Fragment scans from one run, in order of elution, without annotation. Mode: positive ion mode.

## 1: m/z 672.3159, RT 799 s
105.070	16
107.051	18
121.063	6
133.067	17
145.066	27
159.084	11
163.075	31
179.082	5
181.089	9
193.089	5
207.099	5
235.098	7
239.109	11
241.216	5
251.103	16
269.123	7
285.112	8
325.150	8
372.326	9
372.344	7
375.335	11
385.326	9
387.319	4
387.340	7
388.346	4
390.349	9
467.369	5
478.277	15
509.453	10
557.248	21
595.386	6
613.551	11
654.576	9
654.601	9
655.420	6
672.309	100

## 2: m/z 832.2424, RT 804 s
73.050	7
147.065	10
195.032	7
207.032	13
221.082	28
266.989	4
281.049	36
281.062	6
283.009	6
326.959	6
341.021	17
355.071	100
400.982	8
415.043	6
429.089	27
572.508	6
577.117	6
577.166	5
619.610	6
620.616	8
637.617	12
638.626	5
665.597	24
701.646	12

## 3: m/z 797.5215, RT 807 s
95.085	1
97.080	1
113.109	2
195.003	25
335.132	1
395.168	1
395.183	2
441.237	2
515.294	2
537.488	2
537.516	2
603.525	5
603.546	5
625.520	14
723.575	4
723.610	4
739.568	8
739.603	2
797.526	100

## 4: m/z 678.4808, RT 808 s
45.037	10
71.086	5
85.103	7
89.062	18
121.070	4
133.064	3
133.088	13
147.078	4
163.072	7
177.117	19
204.122	5
247.208	13
255.152	4
291.234	22
549.523	11
566.547	22
661.437	49
661.465	27
678.490	100

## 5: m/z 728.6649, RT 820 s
355.303	6
365.367	4
381.381	6
382.395	11
383.389	11
384.325	36
386.340	65
401.353	30
403.367	32
412.347	5
646.630	13
647.632	71
665.599	100
665.648	18
666.597	10
669.623	92
682.658	9
683.628	56
683.665	25
693.618	13
710.625	7
711.633	6
711.684	5

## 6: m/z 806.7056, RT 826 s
122.097	100
150.131	5
386.338	8
401.351	13
497.193	12
665.583	7
665.595	10
667.627	14
683.621	11
685.600	7
685.624	11
701.606	14
701.658	7
721.568	11
721.581	7
721.639	14
789.543	8
789.569	19
806.697	31

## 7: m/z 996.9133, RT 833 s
384.329	18
385.324	5
386.336	5
401.350	20
402.363	6
403.374	3
515.208	3
665.603	33
666.599	66
667.612	49
951.874	17
951.914	8
978.857	10
978.907	18
979.908	4
996.916	100

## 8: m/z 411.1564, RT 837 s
80.047	1
80.948	4
89.060	6
217.017	4
290.258	7
353.119	3
353.139	26
411.152	100

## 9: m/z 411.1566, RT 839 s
80.053	3
121.103	3
217.024	18
353.122	19
411.156	100

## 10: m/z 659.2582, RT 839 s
106.073	3
358.314	1
359.310	6
375.338	3
381.298	11
386.337	11
387.348	4
403.363	11
529.207	10
545.170	8
641.580	15
641.610	24
642.582	13
642.608	7
659.255	100

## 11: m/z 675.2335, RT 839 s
358.308	20
359.300	4
359.321	3
375.327	19
376.336	7
384.328	10
385.344	12
401.348	6
402.350	8
545.192	2
640.585	40
640.617	7
658.574	4
658.613	9
675.239	100

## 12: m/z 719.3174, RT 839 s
384.320	13
385.331	24
401.357	17
402.356	23
665.602	6
666.604	100
684.612	19
702.620	77
719.318	24

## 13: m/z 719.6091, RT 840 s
356.301	5
384.332	17
385.331	26
401.354	21
402.355	23
666.603	100
684.607	11
684.639	6
701.615	6
702.618	34
719.609	73

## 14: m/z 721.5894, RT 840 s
105.072	2
132.090	1
355.309	2
384.333	4
385.297	1
385.332	7
386.319	1
386.342	2
387.335	1
402.353	5
403.358	5
404.358	2
666.597	2
667.623	1
668.611	19
686.604	1
703.596	1
704.617	6
704.656	4
719.618	5
721.582	100

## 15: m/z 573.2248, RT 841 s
73.068	1
515.206	7
573.221	100

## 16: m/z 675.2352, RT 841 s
358.307	3
359.316	5
375.325	1
402.361	2
640.578	19
640.600	7
658.596	3
675.232	100

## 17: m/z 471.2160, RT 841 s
80.051	28
80.949	2
81.054	3
89.059	3
133.086	3
301.132	8
335.121	37
353.126	7
413.180	7
413.201	17
413.270	11
454.341	8
471.214	100

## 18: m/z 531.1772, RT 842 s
318.239	1
395.186	28
531.175	100

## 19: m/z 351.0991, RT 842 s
99.042	7
101.058	2
351.098	100

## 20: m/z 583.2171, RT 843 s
112.900	1
163.076	2
195.032	2
257.135	2
353.127	1
395.175	2
413.188	1
498.195	11
515.180	1
515.212	11
583.217	100

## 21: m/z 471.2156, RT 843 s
59.053	1
80.051	10
80.948	2
81.054	3
87.046	2
90.982	2
96.926	1
98.918	2
107.970	1
133.088	2
157.103	1
195.028	2
227.090	5
245.135	2
267.134	5
277.111	3
335.125	14
413.194	12
413.254	9
413.276	4
436.285	3
454.339	8
471.212	100

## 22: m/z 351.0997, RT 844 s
40.048	1
101.062	5
180.896	1
351.100	100

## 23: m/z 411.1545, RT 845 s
80.051	7
80.949	1
89.063	2
217.018	14
353.125	4
353.147	6
394.327	17
411.154	100

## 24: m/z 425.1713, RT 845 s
71.088	6
113.107	11
155.071	21
425.173	100

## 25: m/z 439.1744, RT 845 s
80.051	17
92.058	1
133.060	8
254.124	3
276.230	8
318.279	12
360.324	18
397.113	7
439.178	100

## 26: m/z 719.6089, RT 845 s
384.325	16
385.326	26
401.355	13
402.358	16
666.600	100
684.609	27
702.620	47
719.609	55

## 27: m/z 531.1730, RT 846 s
90.972	1
163.073	1
284.264	1
335.135	1
337.136	1
359.210	2
395.185	20
407.789	2
446.121	2
531.171	100

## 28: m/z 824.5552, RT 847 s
551.495	9
564.534	7
564.553	5
714.538	4
723.595	100
739.575	37
739.603	12
740.597	6
824.559	12

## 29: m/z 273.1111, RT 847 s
84.958	34
90.977	61
93.070	9
146.916	100
158.889	23

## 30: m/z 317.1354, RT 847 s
84.959	100
156.895	15
186.918	41
197.891	34
198.939	93
215.928	75

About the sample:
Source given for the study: unidentified soil organisms
Instrument: TripleTOF 5600
Method: positive mode, TripleTOF 5600
Material: soil
Dataset: Nitrogen deposition soil samples
MassIVE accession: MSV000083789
